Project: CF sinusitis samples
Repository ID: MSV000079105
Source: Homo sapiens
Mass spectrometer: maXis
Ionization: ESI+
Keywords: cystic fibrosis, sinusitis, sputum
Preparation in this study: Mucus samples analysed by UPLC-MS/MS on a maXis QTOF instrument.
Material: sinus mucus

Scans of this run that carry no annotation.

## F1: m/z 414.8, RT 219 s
strong (over 50%): 102.1, 144.1, 177.1
medium (15 to 50%): 122.1, 124.1, 133.1, 144.6, 146.1, 147.1, 155.1, 166.1, 166.6, 172.0, 188.1, 221.1, 281.9, 301.9, 326.9, 328.4, 329.9, 330.9, 341.0, 348.4, 353.9, 370.9, 372.8, 372.9, 389.9

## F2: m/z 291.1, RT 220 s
strong (over 50%): 196.1, 203.1, 203.4, 206.9, 215.1, 218.1, 233.1, 233.9, 261.2, 262.1, 269.9, 285.9
medium (15 to 50%): 136.0, 152.9, 167.0, 190.1, 197.6, 211.0, 222.9, 231.0, 239.0, 240.9, 244.4, 251.9, 252.9, 259.1, 259.5, 265.4

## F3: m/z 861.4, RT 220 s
strong (over 50%): 861.1, 861.4, 861.6
medium (15 to 50%): 155.1, 639.2, 753.6, 796.2
weak (up to 15%): 179.0, 204.1, 350.5, 380.2, 581.4, 606.4, 613.8, 615.7, 634.7, 644.7, 671.8, 699.2, 701.7, 758.6, 828.6, 828.8, 829.4, 851.5, 855.5, 859.9, 861.0

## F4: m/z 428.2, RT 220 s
strong (over 50%): 428.2
weak (up to 15%): 122.1, 144.1, 166.1, 210.1, 224.4, 290.9, 305.4, 310.9, 312.9, 315.4, 316.9, 318.8, 319.9, 332.9, 334.9, 336.9, 338.9, 348.9, 352.9, 356.8, 360.3, 367.6, 368.5, 385.5, 390.2, 396.8, 425.7

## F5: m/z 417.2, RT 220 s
strong (over 50%): 111.1, 144.1, 177.1, 243.9, 261.1, 272.9, 300.9, 326.9, 336.9, 342.9, 350.4, 354.8, 357.5, 417.3
medium (15 to 50%): 133.1, 155.1, 188.1, 241.0, 294.9, 314.9, 321.9, 322.9, 323.1, 327.4, 328.4, 338.8, 341.9, 373.9

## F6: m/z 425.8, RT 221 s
strong (over 50%): 101.7, 102.1, 133.1, 155.1, 166.1, 177.1, 214.9, 242.9, 262.4, 309.9, 315.2, 321.4, 327.9, 368.9, 381.9, 425.7
medium (15 to 50%): 144.1, 221.1, 261.0, 261.1, 273.4, 315.6, 323.2, 328.4, 337.6, 346.3, 376.4, 388.4

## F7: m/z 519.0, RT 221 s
strong (over 50%): 235.2, 369.5, 386.6, 393.9, 395.8, 397.9, 407.8, 424.5, 442.5, 450.2, 450.3, 458.7, 460.7, 481.8, 484.8, 498.5, 507.5
medium (15 to 50%): 348.5, 377.5, 395.5, 396.0, 396.9, 416.3, 428.9, 439.8, 442.8, 450.5, 480.5

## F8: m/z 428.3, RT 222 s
strong (over 50%): 124.1, 133.1, 428.2
medium (15 to 50%): 102.1, 102.6, 111.1, 146.1, 155.1, 168.1, 177.1, 276.9, 292.9, 300.9, 312.9, 319.4, 323.2, 328.6, 335.5, 338.9, 342.9, 345.4, 349.4, 358.9, 370.3, 387.4, 404.9, 406.9, 424.0

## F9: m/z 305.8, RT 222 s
strong (over 50%): 230.9, 244.9, 249.1
medium (15 to 50%): 134.9, 136.4, 174.1, 193.1, 196.1, 205.1, 226.4, 228.9, 235.3, 236.9, 237.9, 245.4, 245.9, 246.9, 248.1, 254.9, 256.4, 258.9, 260.4, 260.9, 262.1, 262.4, 264.1, 268.9, 284.1

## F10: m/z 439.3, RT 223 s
strong (over 50%): 144.1
medium (15 to 50%): 117.1, 133.1, 143.1, 166.1, 177.1, 188.1, 289.3, 295.2, 303.9, 305.9, 312.9, 332.9, 337.9, 342.2, 342.9, 343.5, 353.3, 355.9, 356.4, 359.7, 366.9, 376.8, 377.0, 380.2, 406.7, 414.9, 437.2

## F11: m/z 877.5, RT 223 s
strong (over 50%): 877.5
medium (15 to 50%): 96.9, 101.1, 126.1, 151.1, 169.1, 240.6, 244.1, 455.7, 591.9, 614.9, 646.7, 694.2, 694.8, 716.9, 741.2, 742.9, 762.7, 780.7, 807.2, 849.9, 853.1, 856.5, 872.4, 873.4, 874.1, 875.5, 877.6

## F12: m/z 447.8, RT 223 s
strong (over 50%): 133.1
medium (15 to 50%): 102.1, 111.1, 124.1, 134.1, 144.1, 146.1, 166.1, 166.6, 177.1, 188.1, 269.9, 328.9, 359.2, 380.8, 402.9, 428.1, 429.1
weak (up to 15%): 178.1, 199.1, 262.9, 328.9, 355.9, 369.0, 377.9, 396.4, 396.9, 408.8

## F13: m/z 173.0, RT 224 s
strong (over 50%): 132.0, 134.9, 139.0, 157.0
medium (15 to 50%): 81.9, 89.9, 91.0, 104.0, 107.0, 108.0, 116.0, 117.0, 118.9, 124.0, 126.5, 131.0, 134.0, 134.0, 135.0, 136.9, 142.0, 144.0, 146.0, 150.0, 150.0, 162.1, 172.8, 173.0

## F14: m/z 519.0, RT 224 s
strong (over 50%): 122.1, 166.1, 174.1, 345.0, 352.9, 373.4, 390.9, 424.4, 439.5, 442.5, 451.5, 482.2, 498.5, 498.5, 512.3
medium (15 to 50%): 144.1, 339.5, 349.0, 356.4, 386.9, 390.2, 411.9, 414.5, 422.9, 430.8, 481.2, 498.4, 499.2

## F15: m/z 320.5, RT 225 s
strong (over 50%): 134.9, 174.6, 189.0, 196.1, 204.4, 218.1, 240.1, 277.1, 278.9, 290.9, 296.9, 299.9, 320.5
medium (15 to 50%): 116.4, 152.6, 186.9, 205.9, 231.4, 238.9, 239.4, 250.4, 256.6, 257.0, 262.1, 264.9, 269.9, 271.4, 281.9

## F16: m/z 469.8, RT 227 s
strong (over 50%): 133.1
medium (15 to 50%): 102.1, 111.1, 124.1, 146.1, 155.1, 177.1
weak (up to 15%): 100.6, 102.6, 112.1, 120.1, 124.6, 131.1, 134.1, 155.6, 166.1, 203.1, 221.1, 265.2, 332.9, 334.9, 349.8, 370.9, 388.9, 389.9, 418.3, 418.4, 469.8

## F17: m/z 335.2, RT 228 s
strong (over 50%): 129.1, 133.1, 240.1, 262.1, 276.9, 284.6, 294.9, 296.9, 303.1, 312.9, 335.5
medium (15 to 50%): 134.9, 177.1, 196.1, 205.1, 219.1, 227.1, 230.9, 252.9, 277.1, 290.9, 291.9, 292.4, 293.1, 300.5, 301.4, 325.4, 328.9

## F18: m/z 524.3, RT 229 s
strong (over 50%): 524.3
medium (15 to 50%): 133.1, 144.1, 166.1, 199.1, 422.7, 498.5, 502.3
weak (up to 15%): 177.1, 188.1, 188.1, 235.1, 250.6, 286.6, 302.9, 308.1, 368.5, 388.8, 395.5, 410.2, 423.8, 427.3, 428.9, 430.8, 442.5, 502.5, 502.7, 508.0

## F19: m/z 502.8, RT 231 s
strong (over 50%): 144.1
medium (15 to 50%): 102.1, 110.1, 116.1, 133.1, 146.1, 166.1, 166.6, 168.1, 177.1, 188.1, 199.1, 209.6, 210.1, 222.1, 232.1, 239.2, 287.1, 291.4, 296.1, 353.9, 359.9, 361.3, 368.9, 424.8, 437.0
weak (up to 15%): 265.2, 383.2

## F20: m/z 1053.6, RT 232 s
strong (over 50%): 1053.6
medium (15 to 50%): 129.0, 163.1, 849.0, 954.6
weak (up to 15%): 265.2, 274.1, 275.3, 292.1, 340.3, 366.2, 407.2, 501.8, 591.2, 836.6, 852.3, 863.6, 880.4, 882.2, 930.6, 944.0, 946.0, 1048.1, 1049.5, 1049.6, 1049.7, 1050.9, 1052.0

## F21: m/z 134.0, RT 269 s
strong (over 50%): 116.0, 116.9, 134.0
medium (15 to 50%): 89.0, 98.0, 107.0, 117.0, 117.9, 120.9, 121.1, 125.0
weak (up to 15%): 101.0, 134.1

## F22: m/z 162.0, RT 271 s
strong (over 50%): 98.0, 107.0, 125.0, 131.1, 134.0, 134.9, 143.0
medium (15 to 50%): 89.0, 89.0, 101.9, 104.0, 116.0, 116.9, 117.0, 120.1, 121.0, 132.9, 134.1, 137.0, 138.9, 138.9, 145.1, 147.0, 147.1, 148.1, 153.0, 155.0, 157.0

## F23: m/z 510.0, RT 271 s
strong (over 50%): 111.0, 133.1, 144.6, 151.0, 166.1, 180.4, 182.1, 187.1, 188.6, 210.1, 210.6, 213.1, 222.1, 253.1, 254.1, 359.4, 384.9, 403.8, 413.9, 422.9, 423.7, 424.8, 425.8, 430.4, 432.9, 435.9, 455.3, 503.3

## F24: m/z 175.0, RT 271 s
strong (over 50%): 157.0, 175.0
medium (15 to 50%): 77.6, 89.0, 89.5, 104.0, 116.9, 118.0, 118.9, 120.9, 122.9, 123.9, 125.0, 128.9, 134.0, 135.0, 136.9, 137.0, 138.5, 138.9, 141.1, 143.0, 143.0, 148.9, 153.0, 159.0, 159.1, 164.0

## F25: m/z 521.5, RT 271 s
strong (over 50%): 102.6, 124.1, 133.6, 139.1, 165.1, 166.1, 175.1, 185.1, 188.6, 206.4, 213.6, 232.1, 262.1, 379.2, 395.5, 398.9, 406.4, 424.5, 426.3, 432.5, 438.8, 442.5, 451.5, 480.5, 499.0, 500.5, 507.5, 511.1

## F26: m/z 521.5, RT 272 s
strong (over 50%): 137.1, 155.1, 166.1, 177.1, 219.1, 221.1, 341.5, 377.5, 413.0, 427.8, 432.2, 442.5, 444.8, 451.5, 457.8, 500.0, 507.5
medium (15 to 50%): 151.0, 378.9, 383.9, 386.6, 412.9, 443.0, 452.5, 480.5, 483.0, 498.5, 508.0

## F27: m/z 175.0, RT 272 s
strong (over 50%): 139.0, 157.0, 159.0
medium (15 to 50%): 98.0, 105.1, 107.0, 111.0, 116.9, 118.9, 120.0, 122.9, 123.0, 134.5, 134.9, 135.0, 140.0, 140.0, 141.0, 146.5, 153.0, 171.1, 173.0, 175.0, 175.0
weak (up to 15%): 89.1, 122.8, 141.0, 157.9

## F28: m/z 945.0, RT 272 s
strong (over 50%): 945.0
medium (15 to 50%): 93.6, 268.2, 286.2, 329.5, 354.2, 581.4, 650.4, 699.7, 705.3, 721.7, 814.7, 815.2, 817.7, 824.0, 824.1, 836.2, 836.6, 842.7, 845.6, 850.6, 866.3, 901.9
weak (up to 15%): 87.3, 374.6, 406.3, 792.2, 879.6

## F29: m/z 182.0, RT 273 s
strong (over 50%): 88.9, 101.9, 107.0, 120.0, 121.0, 122.9, 134.0, 134.9, 143.0, 163.9, 169.0, 171.0, 177.0, 178.0, 179.1
medium (15 to 50%): 89.0, 89.9, 108.7, 112.0, 125.0, 134.1, 137.0, 141.0, 150.9, 152.5, 152.9, 164.0, 169.9

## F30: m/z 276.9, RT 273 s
strong (over 50%): 101.9, 171.0, 185.9, 200.9, 201.9, 215.5, 216.4, 216.9, 218.9, 236.3, 260.9
medium (15 to 50%): 131.0, 153.0, 169.0, 179.0, 181.4, 183.9, 191.9, 194.9, 201.2, 203.9, 212.9, 218.9, 230.9, 235.0, 248.9, 271.9, 276.9

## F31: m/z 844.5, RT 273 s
strong (over 50%): 136.1, 417.7, 648.8, 834.4
medium (15 to 50%): 159.1, 213.2, 286.2, 389.3, 418.2, 418.7, 499.3, 515.8, 551.3, 644.2, 649.8, 655.8, 656.9, 657.9, 696.8, 722.0, 723.3, 735.6, 790.7, 808.7, 834.9, 835.4, 836.4, 840.5

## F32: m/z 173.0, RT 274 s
strong (over 50%): 132.0, 134.0, 134.9, 157.0
medium (15 to 50%): 91.0, 98.0, 102.0, 107.0, 113.9, 114.0, 116.9, 125.0, 125.9, 126.0, 134.5, 139.0, 153.0, 159.0, 167.0, 168.0, 171.0
weak (up to 15%): 116.0, 164.0

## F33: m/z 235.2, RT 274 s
strong (over 50%): 160.9, 173.9, 186.9, 212.9, 234.9
medium (15 to 50%): 100.0, 107.1, 111.0, 118.0, 122.1, 133.0, 134.0, 146.9, 149.5, 164.9, 174.9, 175.0, 181.0, 183.4, 183.6, 188.9, 194.9, 198.9, 198.9, 200.9, 201.9, 204.9, 216.9

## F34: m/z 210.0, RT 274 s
strong (over 50%): 98.0, 104.0, 107.0, 116.0, 122.9, 123.1, 125.0, 125.9, 134.0, 134.5, 136.5, 141.0, 143.0, 143.5, 159.0, 171.0, 177.0, 180.5, 184.0, 191.9, 194.9
medium (15 to 50%): 89.0, 134.9, 139.0, 164.0, 175.0, 195.0, 196.9

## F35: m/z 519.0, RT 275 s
strong (over 50%): 102.6, 133.1, 386.5, 414.9, 418.0, 424.5, 426.9, 451.5, 472.2, 499.0
medium (15 to 50%): 102.1, 209.6, 221.1, 232.1, 270.1, 373.8, 387.0, 395.5, 397.2, 409.0, 416.8, 430.9, 452.3, 452.9, 454.8, 508.9, 516.3, 516.5

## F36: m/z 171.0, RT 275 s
strong (over 50%): 116.9, 134.9, 153.0
medium (15 to 50%): 107.0, 116.0, 118.9, 125.0, 134.0, 143.0, 145.0, 148.9, 164.0

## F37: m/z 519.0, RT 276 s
strong (over 50%): 102.1, 155.1, 174.1, 188.1, 248.6, 250.5, 254.1, 339.5, 371.9, 374.4, 394.8, 401.8, 404.5, 421.3, 424.5, 438.9, 445.9, 454.8, 498.5, 499.0, 507.5, 507.5
medium (15 to 50%): 129.1, 177.1, 415.8, 429.5, 434.9, 480.5

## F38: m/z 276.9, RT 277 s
strong (over 50%): 116.9, 134.9, 135.9, 145.0, 153.0, 181.9, 183.9, 194.9, 198.9, 201.9, 202.9, 210.5, 221.9, 230.4, 230.9, 234.4, 236.0, 236.9, 241.0, 241.9, 260.9, 265.9
medium (15 to 50%): 133.0, 135.0, 151.1, 180.9, 187.9, 200.9

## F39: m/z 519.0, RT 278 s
strong (over 50%): 404.1, 442.5, 451.5, 456.8, 461.3, 480.5, 507.5
medium (15 to 50%): 102.1, 149.3, 166.1, 188.1, 308.9, 363.9, 386.5, 390.8, 395.5, 401.4, 413.9, 417.9, 422.9, 423.9, 426.9, 428.5, 454.8, 480.3, 480.9, 489.5, 499.0

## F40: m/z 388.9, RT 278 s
strong (over 50%): 256.9, 269.9, 307.9, 312.9, 336.9, 350.9, 354.9, 364.9, 370.9
medium (15 to 50%): 107.1, 207.1, 257.1, 258.9, 279.1, 294.9, 299.9, 304.8, 306.9, 307.4, 319.8, 323.2, 329.9, 329.9, 332.2, 332.9, 337.9, 352.4, 360.4

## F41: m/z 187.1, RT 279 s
strong (over 50%): 134.0, 134.1, 153.0
medium (15 to 50%): 98.0, 100.9, 101.0, 116.0, 116.9, 117.0, 118.9, 119.0, 119.0, 134.5, 134.9, 138.9, 141.0, 144.5, 146.5, 149.1, 154.0, 157.0, 162.0, 168.9, 170.7, 170.9, 170.9, 171.0, 171.5

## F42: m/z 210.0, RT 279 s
strong (over 50%): 107.0, 125.0, 134.0, 141.0, 159.0
medium (15 to 50%): 89.0, 98.0, 107.5, 110.1, 112.9, 123.0, 125.0, 134.0, 134.9, 143.0, 146.5, 151.0, 153.0, 155.0, 161.0, 164.0, 176.5, 176.9, 177.0, 178.9, 179.0, 179.0, 194.9

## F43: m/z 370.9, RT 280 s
strong (over 50%): 134.9, 162.9, 164.9, 248.2, 252.9, 262.9, 264.9, 270.9, 276.0, 279.5, 290.9, 296.4, 308.9, 316.9, 320.9, 338.4, 344.9
medium (15 to 50%): 152.1, 212.1, 230.9, 249.5, 294.9, 300.9, 303.4, 312.9, 318.9, 324.2, 333.4

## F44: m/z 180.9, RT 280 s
strong (over 50%): 122.9, 141.0, 159.0
medium (15 to 50%): 98.0, 98.0, 102.0, 106.1, 114.0, 115.1, 116.9, 121.0, 122.6, 123.0, 129.1, 131.1, 134.9, 136.0, 139.0, 140.0, 147.0, 151.0, 152.9, 157.0, 160.9, 171.0, 173.9, 175.0, 177.0

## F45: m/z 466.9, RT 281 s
strong (over 50%): 319.2, 337.3, 412.3
medium (15 to 50%): 95.1, 161.0, 171.6, 189.1, 199.1, 211.1, 213.2, 226.2, 227.1, 243.2, 262.1, 292.9, 295.2, 301.9, 303.9, 312.9, 319.4, 320.2, 330.2, 338.3, 341.6, 358.4, 368.4, 413.3, 443.2

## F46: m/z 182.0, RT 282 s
strong (over 50%): 98.0, 116.9, 123.0, 134.0, 143.0, 153.0, 159.0, 177.0
medium (15 to 50%): 69.4, 89.0, 99.9, 102.0, 107.0, 116.0, 117.0, 117.9, 118.9, 121.0, 125.0, 134.9, 141.0, 143.0, 146.0, 154.5, 155.0, 167.1, 169.0, 169.9

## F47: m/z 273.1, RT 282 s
strong (over 50%): 100.0, 118.0, 176.9, 205.9, 225.6, 225.6, 238.9, 243.6, 252.6, 269.9
medium (15 to 50%): 140.9, 165.0, 179.8, 187.0, 188.6, 202.4, 209.6, 213.0, 229.0, 229.4, 230.6, 232.9, 244.1, 245.1, 252.0, 261.4, 269.9, 270.4

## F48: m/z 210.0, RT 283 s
strong (over 50%): 98.0, 122.9, 134.0, 141.0, 143.9, 157.0, 177.0, 194.9, 195.9
medium (15 to 50%): 89.0, 107.0, 116.0, 116.9, 125.0, 127.9, 134.9, 139.0, 143.0, 151.0, 152.0, 153.0, 155.0, 156.9, 159.0, 168.9, 175.0, 179.1, 187.0

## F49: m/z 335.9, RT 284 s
strong (over 50%): 276.9
medium (15 to 50%): 165.0, 169.0, 196.0, 214.9, 223.9, 232.9, 234.8, 236.9, 240.9, 242.9, 250.9, 256.9, 258.9, 261.4, 272.9, 278.9, 282.4, 284.9, 291.9, 292.9, 294.9, 296.9, 298.9, 302.9, 305.9, 308.4, 320.4

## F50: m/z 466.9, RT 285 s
strong (over 50%): 310.9, 316.9, 326.3, 369.2, 388.4, 394.9
medium (15 to 50%): 107.1, 166.1, 169.1, 211.0, 225.2, 270.5, 290.9, 296.0, 312.9, 320.9, 333.9, 336.9, 339.9, 350.9, 352.9, 370.9, 387.0, 387.8, 418.3, 418.8, 427.8, 446.9

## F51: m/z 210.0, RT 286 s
strong (over 50%): 122.9, 134.0, 143.0, 159.0, 177.0, 194.9
medium (15 to 50%): 89.0, 98.0, 116.0, 116.9, 121.0, 123.1, 125.0, 134.5, 135.0, 141.0, 151.0, 152.9, 153.0, 157.0, 160.9, 162.0, 171.0, 171.5, 175.0, 178.9, 179.9, 186.9
